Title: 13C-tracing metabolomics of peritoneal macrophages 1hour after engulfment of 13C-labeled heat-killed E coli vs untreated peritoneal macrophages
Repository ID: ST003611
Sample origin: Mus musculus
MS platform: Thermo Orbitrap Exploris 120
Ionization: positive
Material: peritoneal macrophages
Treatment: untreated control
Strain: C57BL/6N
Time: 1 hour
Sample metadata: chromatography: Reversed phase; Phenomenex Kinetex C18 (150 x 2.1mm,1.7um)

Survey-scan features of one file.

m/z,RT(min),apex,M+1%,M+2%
117.139,3.72,6.2e5,-,-
222.954,3.72,1.9e5,-,-
72.081,3.72,1.4e5,-,-
608.393,3.72,1.1e5,-,-
742.651,3.72,8.6e4,-,-
792.589,3.72,8.3e4,-,-
818.606,3.72,7.4e4,-,-
391.284,3.72,1.4e6,23,-
221.994,3.72,5.0e5,-,-
794.570,3.72,2.8e5,57,-
812.543,3.72,2.4e5,-,-
536.335,3.72,2.0e5,-,-
78.175,3.72,1.8e5,-,-
747.575,3.72,1.6e5,-,-
728.560,3.72,1.6e5,-,-
674.512,3.72,1.3e5,-,-
394.338,3.72,9.4e4,-,-
84.510,3.72,8.8e4,-,-
690.563,3.72,8.1e4,-,-
182.962,3.73,9.1e5,-,-
407.346,3.73,4.3e5,58,-
814.689,3.73,4.0e5,-,-
718.539,3.73,4.0e5,-,-
344.289,3.73,3.8e5,-,-
702.544,3.73,3.4e5,-,-
836.544,3.73,2.7e5,45,30
788.544,3.73,1.8e5,-,-
833.588,3.73,1.5e5,-,-
102.509,3.73,5.3e5,-,-
398.340,3.73,3.8e5,-,-
751.547,3.73,3.7e5,-,-
315.929,3.73,3.5e5,-,-
74.531,3.73,2.9e5,-,-
201.973,3.73,2.4e5,-,-
123.041,3.74,1.4e6,-,-
114.559,3.74,1.3e6,-,-
119.528,3.74,1.2e6,-,-
169.046,3.74,1.2e6,-,-
185.997,3.74,9.9e5,-,-
143.981,3.74,8.6e5,-,-
383.789,3.74,8.2e5,76,-
133.033,3.74,8.2e5,-,-
83.038,3.74,8.0e5,-,-
157.989,3.74,7.8e5,-,-
354.932,3.74,7.4e5,-,-
92.504,3.74,7.2e5,-,-
69.994,3.74,6.5e5,-,-
435.306,3.74,6.1e5,46,-
102.553,3.74,5.6e5,-,-
128.019,3.74,5.1e5,-,-
208.015,3.74,4.9e5,-,-
177.981,3.74,4.7e5,-,-
313.929,3.74,4.5e5,-,-
92.006,3.74,3.4e5,-,-
720.591,3.74,3.3e5,-,-
152.047,3.74,2.8e5,-,-
341.924,3.74,2.6e5,-,-
133.030,3.74,2.1e5,-,-
634.408,3.74,1.9e5,-,-
782.569,3.74,1.4e6,-,-
158.986,3.74,1.3e6,-,-
145.954,3.74,1.3e6,-,-
228.008,3.74,1.2e6,-,-
401.761,3.74,1.1e6,55,-
83.536,3.74,1.0e6,-,-
810.601,3.74,1.0e6,37,-
181.015,3.74,1.0e6,-,-
788.617,3.74,9.9e5,53,-
78.999,3.74,8.8e5,-,-
91.006,3.74,8.7e5,-,-
808.585,3.74,8.1e5,53,-
784.586,3.74,7.3e5,47,-
768.590,3.74,7.0e5,38,-
163.965,3.74,5.8e5,-,-
121.023,3.74,5.0e5,-,-
794.607,3.74,4.9e5,62,-
832.585,3.74,4.6e5,-,-
132.032,3.74,4.4e5,-,-
144.957,3.74,4.2e5,-,-
296.966,3.74,4.0e5,-,-
74.032,3.74,4.0e5,-,-
174.957,3.74,3.8e5,-,-
746.572,3.74,3.5e5,-,-
92.005,3.74,2.8e5,-,-
472.245,3.74,2.7e5,-,-
291.890,3.74,2.7e5,-,-
142.984,3.74,2.5e5,-,-
731.607,3.74,2.4e5,-,-
720.555,3.74,1.6e5,-,-
289.889,3.74,1.3e6,-,-
746.607,3.74,1.3e6,51,-
734.571,3.74,1.2e6,53,-
758.570,3.74,1.2e6,50,-
91.009,3.74,1.1e6,-,-
104.031,3.74,1.0e6,-,-
354.136,3.74,8.8e5,-,-
101.012,3.74,8.3e5,-,-
246.161,3.74,7.2e5,-,-
130.035,3.74,7.2e5,-,-
113.519,3.74,6.7e5,-,-
190.978,3.74,6.1e5,-,-
307.900,3.74,6.0e5,-,-
410.762,3.74,5.9e5,-,-
102.533,3.74,5.7e5,-,-
291.885,3.74,5.5e5,-,-
407.249,3.74,5.4e5,-,-
120.526,3.74,5.1e5,-,-
392.780,3.74,5.0e5,-,-
133.031,3.74,4.6e5,-,-
772.622,3.74,4.4e5,47,-
255.939,3.74,3.9e5,-,-
478.330,3.74,3.7e5,-,-
98.961,3.74,3.7e5,-,-
334.912,3.74,3.5e5,-,-
806.570,3.74,3.5e5,-,-
332.917,3.74,3.5e5,-,-
412.777,3.74,3.5e5,-,-
266.675,3.74,3.0e5,-,-
407.258,3.74,2.9e5,-,-
787.669,3.74,2.8e5,-,-
124.964,3.74,2.6e5,-,-
169.984,3.74,2.5e5,-,-
133.530,3.75,1.3e6,-,-
117.960,3.75,1.0e6,-,-
706.539,3.75,9.8e5,38,-
91.028,3.75,9.2e5,-,-
286.892,3.75,8.7e5,-,-
421.265,3.75,7.9e5,-,-
352.683,3.75,6.4e5,-,-
187.981,3.75,6.4e5,-,-
154.486,3.75,6.4e5,-,-
206.020,3.75,6.3e5,-,-
332.911,3.75,5.9e5,-,-
158.972,3.75,5.6e5,-,-
163.491,3.75,5.5e5,-,-
730.539,3.75,4.9e5,44,-
101.010,3.75,4.8e5,-,-
183.010,3.75,4.7e5,-,-
133.975,3.75,4.1e5,-,-
79.997,3.75,3.8e5,-,-
421.227,3.75,3.7e5,-,-
134.530,3.75,3.7e5,-,-
290.887,3.75,2.9e5,-,-
208.039,3.75,2.5e5,-,-
744.590,3.75,1.6e5,-,-
108.518,3.75,1.1e6,-,-
184.485,3.75,8.7e5,-,-
432.764,3.75,7.9e5,-,-
391.778,3.75,7.9e5,33,-
123.049,3.75,7.8e5,-,-
783.572,3.75,7.2e5,-,-
813.685,3.75,6.9e5,-,-
402.735,3.75,6.8e5,-,-
327.919,3.75,6.2e5,-,-
131.035,3.75,6.2e5,-,-
175.492,3.75,6.1e5,-,-
312.943,3.75,5.6e5,-,-
139.018,3.75,5.1e5,-,-
763.607,3.75,4.9e5,45,-
419.250,3.75,4.8e5,-,-
118.029,3.75,4.6e5,-,-
385.754,3.75,4.6e5,-,-
759.930,3.75,4.4e5,-,-
508.376,3.75,4.2e5,-,-
242.011,3.75,4.0e5,-,-
352.793,3.75,4.0e5,-,-
701.560,3.75,3.5e5,-,-
204.020,3.75,3.2e5,-,-
88.004,3.75,2.7e5,-,-
409.272,3.75,2.6e5,-,-
423.769,3.75,2.2e5,-,-
412.292,3.75,2.0e5,-,-
406.748,3.76,1.0e6,-,-
79.018,3.76,7.9e5,-,-
70.013,3.76,7.7e5,-,-
450.727,3.76,4.2e5,-,-
145.981,3.76,3.7e5,-,-
689.559,3.76,3.4e5,-,-
249.957,3.76,3.4e5,-,-
408.271,3.76,3.1e5,-,-
131.055,3.76,3.0e5,-,-
331.915,3.76,2.8e5,-,-
788.394,3.76,2.5e5,-,-
421.772,3.76,8.7e5,-,-
786.890,3.76,8.6e5,92,-
254.148,3.76,8.5e5,-,-
399.266,3.76,6.6e5,-,-
119.514,3.76,6.4e5,-,-
174.999,3.76,5.4e5,-,-
430.748,3.76,3.9e5,-,-
118.017,3.76,3.4e5,-,-
420.258,3.76,3.1e5,-,-
108.023,3.77,1.1e6,-,-
352.291,3.77,9.1e5,-,-
131.022,3.77,7.2e5,-,-
131.035,3.77,6.6e5,-,-
203.022,3.77,6.5e5,-,-
82.022,3.77,5.0e5,-,-
105.520,3.77,4.9e5,-,-
131.023,3.77,4.5e5,-,-
392.732,3.77,3.9e5,-,-
336.278,3.77,3.2e5,-,-
366.139,3.77,3.2e5,-,-
155.975,3.77,1.8e5,-,-
418.748,3.77,9.8e5,-,-
392.756,3.77,7.2e5,-,-
470.238,3.77,6.6e5,70,-
433.265,3.77,5.2e5,-,-
431.756,3.77,5.1e5,-,-
281.651,3.77,4.6e5,-,-
760.432,3.77,4.2e5,-,-
119.515,3.77,4.0e5,-,-
524.929,3.77,3.8e5,-,-
393.740,3.78,1.1e6,57,-
415.261,3.78,9.8e5,57,-
137.038,3.78,6.4e5,-,-
484.268,3.78,4.6e5,-,-
428.269,3.78,3.7e5,-,-
96.011,3.78,3.6e5,-,-
127.972,3.78,3.2e5,-,-
365.691,3.78,3.0e5,-,-
676.455,3.78,2.6e5,-,-
401.245,3.78,8.0e5,-,-
378.243,3.78,7.9e5,39,-
419.756,3.78,7.5e5,-,-
445.735,3.78,6.6e5,-,-
790.560,3.78,5.1e5,-,-
422.273,3.78,4.9e5,-,-
389.727,3.78,4.6e5,-,-
407.346,3.78,4.3e5,-,-
370.355,3.78,4.1e5,-,-
379.752,3.78,4.1e5,-,-
420.290,3.78,3.8e5,63,-
480.721,3.78,3.6e5,-,-
288.890,3.78,3.3e5,-,-
161.995,3.78,3.2e5,-,-
434.237,3.78,2.4e5,-,-
169.977,3.78,8.6e5,-,-
429.213,3.78,8.2e5,-,-
398.766,3.78,7.3e5,-,-
424.766,3.78,6.7e5,47,-
443.757,3.78,6.4e5,65,-
421.735,3.78,5.1e5,-,-
471.747,3.78,4.7e5,-,-
441.811,3.78,4.6e5,-,-
97.969,3.78,4.4e5,-,-
386.732,3.78,4.3e5,-,-
184.990,3.78,3.9e5,-,-
432.257,3.78,3.4e5,-,-
404.244,3.78,3.0e5,-,-
398.842,3.78,2.7e5,-,-
131.035,3.79,1.2e6,-,-
129.536,3.79,7.2e5,-,-
122.964,3.79,3.6e5,-,-
420.277,3.79,3.2e5,-,-
393.258,3.79,3.0e5,-,-
841.944,3.79,2.8e5,119,-
156.994,3.79,2.3e5,-,-
498.205,3.79,2.2e5,-,-
422.743,3.79,9.7e5,-,-
107.020,3.79,9.4e5,-,-
411.758,3.79,5.7e5,49,-
78.500,3.79,3.6e5,-,-
433.735,3.79,3.5e5,-,-
119.025,3.79,3.3e5,-,-
446.237,3.79,3.1e5,-,-
443.256,3.80,9.4e5,-,-
449.726,3.80,8.9e5,56,-
379.251,3.80,8.8e5,-,-
246.862,3.80,7.2e5,-,-
471.246,3.80,5.7e5,-,-
429.715,3.80,4.6e5,-,-
403.743,3.80,4.0e5,-,-
67.996,3.80,3.9e5,-,-
408.727,3.80,3.8e5,-,-
234.957,3.80,2.9e5,-,-
290.913,3.80,2.8e5,-,-
224.012,3.80,1.4e6,-,-
137.987,3.80,8.8e5,-,-
142.959,3.80,8.8e5,-,-
89.003,3.80,3.2e5,-,-
115.979,3.80,3.0e5,-,-
836.543,3.80,2.3e5,-,-
200.000,3.81,1.0e6,-,-
157.974,3.81,8.3e5,-,-
303.904,3.81,6.1e5,-,-
203.081,3.81,5.3e5,-,-
423.245,3.81,4.7e5,-,-
401.747,3.81,4.0e5,-,-
160.970,3.81,3.8e5,-,-
261.465,3.81,3.5e5,-,-
100.932,3.81,3.1e5,-,-
433.819,3.81,2.7e5,-,-
125.530,3.81,8.8e5,-,-
183.982,3.81,7.9e5,-,-
98.016,3.81,6.4e5,-,-
139.041,3.81,5.7e5,-,-
166.991,3.81,4.6e5,-,-
464.722,3.81,3.3e5,-,-
505.749,3.81,3.1e5,-,-
153.998,3.81,2.7e5,-,-
318.792,3.81,2.3e5,-,-
252.400,3.81,2.3e5,-,-
107.518,3.82,5.9e5,-,-
161.494,3.82,5.8e5,-,-
119.536,3.82,3.2e5,-,-
264.873,3.82,3.1e5,-,-
234.459,3.82,3.0e5,-,-
90.005,3.82,1.2e6,-,-
196.017,3.82,1.2e6,-,-
112.528,3.82,9.4e5,-,-
359.819,3.82,7.0e5,-,-
168.999,3.82,5.7e5,-,-
129.979,3.82,5.2e5,-,-
272.914,3.82,3.9e5,-,-
117.024,3.82,3.2e5,-,-
276.897,3.82,2.8e5,-,-
424.748,3.82,2.6e5,-,-
364.797,3.82,2.3e5,-,-
249.939,3.82,2.2e5,-,-
149.940,3.82,2.0e5,-,-
174.953,3.83,1.4e6,-,-
149.988,3.83,1.2e6,-,-
172.006,3.83,9.1e5,-,-
213.946,3.83,7.5e5,-,-
97.969,3.83,7.1e5,-,-
172.977,3.83,6.8e5,-,-
163.984,3.83,6.2e5,-,-
241.884,3.83,5.8e5,-,-
150.996,3.83,5.0e5,-,-
128.951,3.83,4.7e5,-,-
277.860,3.83,4.7e5,-,-
299.913,3.83,4.0e5,-,-
213.983,3.83,4.0e5,-,-
170.961,3.83,2.8e5,-,-
311.134,3.83,2.7e5,-,-
125.536,3.83,2.6e5,-,-
199.975,3.83,1.4e6,-,-
178.991,3.83,1.1e6,-,-
105.016,3.83,8.1e5,-,-
117.530,3.83,6.7e5,-,-
155.987,3.83,5.7e5,-,-
96.961,3.83,4.5e5,-,-
131.023,3.83,3.5e5,-,-
157.006,3.83,3.2e5,-,-
295.871,3.83,2.9e5,-,-
114.961,3.83,2.6e5,-,-
426.218,3.83,2.5e5,-,-
131.521,3.83,2.2e5,-,-
639.933,3.83,1.8e5,-,-
114.964,3.83,1.2e6,-,-
182.990,3.83,9.2e5,-,-
165.983,3.83,8.6e5,-,-
138.480,3.83,8.2e5,-,-
98.016,3.83,7.5e5,-,-
119.029,3.83,7.2e5,-,-
259.894,3.83,4.6e5,-,-
320.884,3.83,4.4e5,-,-
191.001,3.83,4.2e5,-,-
77.001,3.83,3.6e5,-,-
196.994,3.83,3.4e5,-,-
300.921,3.83,3.2e5,-,-
193.504,3.83,3.0e5,-,-
249.957,3.83,2.3e5,-,-
181.014,3.83,1.8e5,-,-
396.903,3.84,4.5e5,-,-
125.964,3.84,4.5e5,-,-
283.911,3.84,3.5e5,-,-
166.004,3.84,2.5e5,-,-
222.952,3.84,2.4e5,-,-
115.527,3.84,2.2e5,-,-
316.891,3.84,1.7e5,-,-
137.000,3.84,1.7e5,-,-
96.011,3.84,2.4e5,-,-
163.491,3.84,2.1e5,-,-
182.496,3.85,2.6e5,-,-
150.988,3.85,1.7e5,-,-
118.029,3.85,1.4e5,-,-
99.514,3.85,6.7e5,-,-
140.981,3.85,3.3e5,-,-
78.500,3.85,2.5e5,-,-
69.495,3.85,2.4e5,-,-
78.999,3.85,2.3e5,-,-
129.524,3.85,2.0e5,-,-
108.523,3.85,1.4e5,-,-
140.041,3.85,1.3e5,-,-
98.016,3.86,5.2e5,-,-
72.937,3.86,2.4e5,-,-
91.009,3.86,2.4e5,-,-
221.994,3.86,2.0e5,-,-
481.982,3.86,1.9e5,-,-
124.978,3.86,1.9e5,-,-
732.554,3.86,1.2e5,-,-
310.162,3.86,5.9e5,51,-
181.996,3.86,5.8e5,-,-
173.030,3.86,2.7e5,-,-
199.029,3.86,2.4e5,-,-
138.980,3.86,2.4e5,-,-
74.096,3.86,2.1e5,-,-
155.975,3.86,2.1e5,-,-
